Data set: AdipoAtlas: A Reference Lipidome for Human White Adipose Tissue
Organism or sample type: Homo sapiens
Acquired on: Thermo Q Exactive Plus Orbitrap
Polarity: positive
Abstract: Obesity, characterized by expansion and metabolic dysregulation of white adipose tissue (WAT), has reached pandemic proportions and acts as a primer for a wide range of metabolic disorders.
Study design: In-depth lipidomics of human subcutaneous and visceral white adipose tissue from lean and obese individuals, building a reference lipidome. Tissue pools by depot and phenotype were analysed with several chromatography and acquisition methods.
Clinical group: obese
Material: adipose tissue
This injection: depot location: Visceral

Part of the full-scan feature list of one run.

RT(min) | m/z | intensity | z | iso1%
51.82 | 103.132 | 1.4e7 | - | -
51.82 | 100.076 | 4.2e6 | - | -
51.82 | 118.087 | 3.2e6 | - | -
51.82 | 131.962 | 2.9e6 | - | -
51.83 | 123.965 | 2.7e6 | - | -
51.84 | 144.982 | 8.8e7 | - | -
51.88 | 103.956 | 2.1e7 | - | -
51.88 | 103.132 | 1.4e7 | - | -
51.92 | 198.185 | 1.3e7 | - | -
51.92 | 141.000 | 7.4e6 | - | -
51.92 | 100.076 | 4.0e6 | - | -
51.92 | 214.084 | 2.0e6 | - | -
51.92 | 144.982 | 8.3e7 | - | -
51.92 | 118.087 | 3.2e6 | - | -
51.94 | 164.013 | 4.2e6 | - | -
51.96 | 103.956 | 2.1e7 | - | -
51.96 | 105.954 | 9.5e6 | - | -
51.96 | 100.076 | 4.1e6 | - | -
51.98 | 123.965 | 2.5e6 | 1 | 3
51.98 | 131.962 | 2.3e6 | - | -
52.01 | 146.980 | 3.8e7 | - | -
52.01 | 158.027 | 2.2e7 | - | -
52.01 | 103.956 | 2.0e7 | - | -
52.01 | 216.085 | 1.3e7 | - | -
52.01 | 105.954 | 9.1e6 | - | -
52.02 | 103.132 | 1.3e7 | - | -
52.05 | 121.966 | 5.1e6 | - | -
52.09 | 121.966 | 4.9e6 | - | -
52.09 | 100.076 | 3.5e6 | - | -
52.09 | 214.085 | 1.9e6 | - | -
52.10 | 103.956 | 1.9e7 | - | -
52.11 | 100.076 | 4.3e6 | - | -
52.12 | 144.982 | 7.9e7 | - | -
52.12 | 105.954 | 9.2e6 | - | -
52.12 | 123.965 | 2.6e6 | - | -
52.13 | 146.980 | 3.6e7 | - | -
52.14 | 198.185 | 1.4e7 | - | -
52.14 | 164.013 | 4.0e6 | - | -
52.14 | 118.065 | 2.2e6 | - | -
52.16 | 118.087 | 3.0e6 | - | -
52.17 | 214.085 | 2.0e6 | - | -
52.18 | 103.132 | 1.4e7 | - | -
52.20 | 146.980 | 3.6e7 | - | -
52.20 | 103.956 | 2.0e7 | - | -
52.21 | 121.966 | 4.9e6 | - | -
52.22 | 145.986 | 3.2e6 | 1 | 3
52.23 | 158.027 | 2.2e7 | - | -
52.23 | 105.954 | 8.8e6 | 1 | 3
52.24 | 214.085 | 2.0e6 | - | -
52.26 | 144.982 | 7.7e7 | - | -
52.26 | 164.013 | 3.7e6 | - | -
52.26 | 118.065 | 2.2e6 | - | -
52.27 | 105.954 | 8.6e6 | - | -
52.28 | 158.027 | 2.1e7 | - | -
52.28 | 100.076 | 4.0e6 | - | -
52.30 | 103.956 | 1.9e7 | - | -
52.30 | 103.132 | 1.4e7 | - | -
52.30 | 105.954 | 8.8e6 | - | -
52.30 | 131.962 | 2.1e6 | - | -
52.31 | 216.086 | 1.3e7 | - | -
52.32 | 215.089 | 2.0e6 | - | -
52.34 | 144.982 | 7.6e7 | - | -
52.34 | 118.087 | 3.0e6 | - | -
52.35 | 214.095 | 2.1e6 | - | -
52.38 | 121.966 | 4.4e6 | - | -
52.41 | 118.087 | 2.9e6 | - | -
52.42 | 144.982 | 7.6e7 | - | -
52.42 | 146.980 | 3.4e7 | - | -
52.42 | 103.956 | 1.8e7 | - | -
52.42 | 105.954 | 8.6e6 | - | -
52.42 | 121.966 | 4.5e6 | - | -
52.42 | 118.065 | 2.1e6 | - | -
52.42 | 199.189 | 2.1e6 | - | -
52.43 | 100.076 | 3.9e6 | - | -
52.43 | 123.965 | 2.3e6 | - | -
52.43 | 103.956 | 1.8e7 | - | -
52.43 | 215.089 | 2.0e6 | - | -
52.46 | 100.076 | 3.8e6 | - | -
52.48 | 121.966 | 4.3e6 | - | -
52.48 | 214.085 | 1.9e6 | - | -
52.49 | 105.954 | 7.9e6 | - | -
52.49 | 164.013 | 3.2e6 | - | -
52.49 | 145.986 | 3.0e6 | - | -
52.50 | 146.980 | 3.3e7 | 1 | 5
52.51 | 105.954 | 7.8e6 | - | -
52.51 | 164.013 | 3.6e6 | - | -
52.53 | 100.076 | 4.1e6 | - | -
52.54 | 103.956 | 1.7e7 | 1 | 3
52.54 | 214.084 | 1.9e6 | - | -
52.55 | 158.027 | 2.3e7 | - | -
52.55 | 216.086 | 1.3e7 | - | -
52.55 | 141.000 | 7.0e6 | - | -
52.55 | 121.966 | 4.5e6 | - | -
52.55 | 118.087 | 2.9e6 | - | -
52.55 | 146.980 | 3.1e7 | - | -
52.59 | 105.954 | 7.4e6 | - | -
52.59 | 164.013 | 3.8e6 | - | -
52.60 | 100.076 | 4.2e6 | - | -
52.62 | 158.027 | 2.1e7 | 1 | 7
52.62 | 121.966 | 4.5e6 | - | -
52.63 | 105.954 | 7.8e6 | - | -
52.64 | 103.956 | 1.6e7 | - | -
52.66 | 145.986 | 2.7e6 | 1 | 3
52.68 | 118.087 | 3.0e6 | - | -
52.68 | 118.065 | 2.2e6 | - | -
52.69 | 164.013 | 3.4e6 | - | -
52.70 | 103.956 | 1.7e7 | - | -
52.70 | 216.086 | 1.2e7 | - | -
52.70 | 145.986 | 3.2e6 | - | -
52.71 | 158.027 | 2.1e7 | - | -
52.71 | 105.954 | 7.6e6 | 1 | 3
52.71 | 214.085 | 2.1e6 | - | -
52.73 | 144.982 | 7.0e7 | - | -
52.75 | 100.076 | 4.1e6 | - | -
52.75 | 146.980 | 3.0e7 | - | -
52.76 | 158.027 | 2.2e7 | - | -
52.76 | 103.956 | 1.7e7 | - | -
52.76 | 216.086 | 1.3e7 | - | -
52.76 | 214.084 | 2.0e6 | - | -
52.77 | 118.087 | 2.8e6 | - | -
52.78 | 144.982 | 6.6e7 | 1 | 0
52.78 | 145.986 | 3.2e6 | - | -
52.81 | 214.095 | 2.1e6 | - | -
52.82 | 121.966 | 4.1e6 | - | -
52.83 | 144.982 | 6.6e7 | - | -
52.86 | 103.132 | 1.4e7 | - | -
52.87 | 103.956 | 1.6e7 | 1 | 3
52.87 | 103.132 | 1.4e7 | - | -
52.87 | 121.966 | 4.2e6 | - | -
52.87 | 100.076 | 4.2e6 | - | -
52.87 | 164.013 | 3.3e6 | - | -
52.88 | 146.980 | 3.0e7 | - | -
52.88 | 123.965 | 2.2e6 | - | -
52.89 | 103.956 | 1.6e7 | 1 | 3
52.91 | 216.086 | 1.3e7 | - | -
52.91 | 141.000 | 6.8e6 | - | -
52.91 | 215.089 | 2.1e6 | - | -
52.92 | 158.027 | 2.2e7 | 1 | 8
52.93 | 100.076 | 3.7e6 | - | -
52.93 | 118.087 | 2.9e6 | - | -
52.95 | 121.966 | 3.9e6 | - | -
52.95 | 214.084 | 2.0e6 | - | -
52.96 | 105.954 | 7.3e6 | - | -
52.97 | 164.013 | 2.9e6 | - | -
52.98 | 118.087 | 3.2e6 | - | -
53.01 | 103.956 | 1.6e7 | - | -
53.02 | 121.966 | 4.0e6 | - | -
53.02 | 214.085 | 2.5e6 | - | -
53.06 | 144.982 | 6.2e7 | - | -
53.07 | 141.000 | 6.6e6 | - | -
53.09 | 164.013 | 3.1e6 | - | -
53.09 | 118.065 | 2.1e6 | - | -
53.13 | 103.956 | 1.5e7 | - | -
53.13 | 100.076 | 3.9e6 | - | -
53.13 | 118.065 | 2.2e6 | - | -
53.14 | 141.000 | 6.7e6 | - | -
53.14 | 215.089 | 2.1e6 | - | -
53.16 | 144.982 | 6.1e7 | - | -
53.16 | 103.956 | 1.5e7 | - | -
53.16 | 105.954 | 6.7e6 | - | -
53.16 | 164.013 | 2.9e6 | - | -
53.18 | 158.027 | 2.1e7 | - | -
53.19 | 103.956 | 1.5e7 | - | -
53.19 | 141.000 | 6.6e6 | - | -
53.19 | 105.954 | 6.6e6 | - | -
53.19 | 121.966 | 3.7e6 | - | -
53.20 | 145.986 | 2.9e6 | - | -
53.20 | 118.065 | 2.1e6 | - | -
53.21 | 118.087 | 2.9e6 | - | -
53.23 | 144.982 | 5.9e7 | - | -
53.23 | 103.956 | 1.4e7 | - | -
53.26 | 215.089 | 2.0e6 | - | -
53.28 | 103.956 | 1.4e7 | - | -
53.28 | 214.084 | 2.1e6 | - | -
53.31 | 158.027 | 2.2e7 | - | -
53.31 | 141.000 | 7.0e6 | - | -
53.32 | 105.954 | 6.7e6 | - | -
53.32 | 118.087 | 2.9e6 | - | -
53.32 | 118.065 | 2.3e6 | - | -
53.34 | 100.076 | 3.9e6 | - | -
53.35 | 144.982 | 5.8e7 | - | -
53.35 | 103.956 | 1.4e7 | - | -
53.35 | 216.086 | 1.2e7 | - | -
53.36 | 146.980 | 2.6e7 | - | -
53.36 | 158.027 | 2.2e7 | - | -
53.38 | 214.085 | 2.2e6 | - | -
53.40 | 198.185 | 1.4e7 | - | -
53.40 | 105.954 | 6.5e6 | - | -
53.42 | 118.087 | 3.2e6 | - | -
53.44 | 100.076 | 4.0e6 | - | -
53.44 | 164.013 | 3.2e6 | - | -
53.44 | 118.065 | 2.1e6 | - | -
53.45 | 121.966 | 3.2e6 | - | -
53.46 | 103.956 | 1.4e7 | - | -
53.46 | 103.132 | 1.4e7 | - | -
53.46 | 105.954 | 6.6e6 | - | -
53.46 | 118.087 | 3.2e6 | - | -
53.48 | 144.982 | 5.8e7 | - | -
53.55 | 103.956 | 1.3e7 | - | -
53.56 | 105.954 | 6.2e6 | - | -
